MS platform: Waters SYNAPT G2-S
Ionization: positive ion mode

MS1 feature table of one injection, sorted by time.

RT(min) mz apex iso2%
8.92 187.145 3.7e2 -
8.92 540.448 3.1e2 -
8.92 683.514 2.5e2 -
8.92 534.315 2.1e2 -
8.94 313.179 5.6e2 -
8.94 354.284 5.4e2 -
8.94 812.571 5.4e2 -
8.94 383.361 3.7e2 -
8.94 575.242 3.2e2 -
8.94 297.279 3.1e2 -
8.94 448.336 2.8e2 -
8.94 121.040 2.7e2 -
8.94 562.358 2.7e2 -
8.94 817.398 2.3e2 -
8.94 174.128 2.2e2 -
8.94 397.271 2.1e2 -
8.94 577.439 1.7e2 -
8.95 327.229 1.6e3 -
8.95 680.492 1.5e3 -
8.95 724.518 1.3e3 -
8.95 768.544 9.1e2 -
8.95 133.064 8.7e2 -
8.95 834.615 6.5e2 -
8.95 819.613 5.7e2 -
8.95 350.253 4.3e2 -
8.95 508.385 4.0e2 -
8.95 710.507 3.9e2 -
8.95 419.314 3.7e2 -
8.95 663.458 3.5e2 -
8.95 856.591 3.2e2 -
8.95 518.339 2.6e2 -
8.95 856.562 2.2e2 -
8.97 790.585 1.5e3 -
8.97 636.466 1.0e3 -
8.97 865.679 7.7e2 -
8.97 638.387 6.3e2 -
8.97 553.371 5.4e2 -
8.97 830.539 5.4e2 -
8.97 613.372 5.3e2 -
8.97 592.440 5.0e2 -
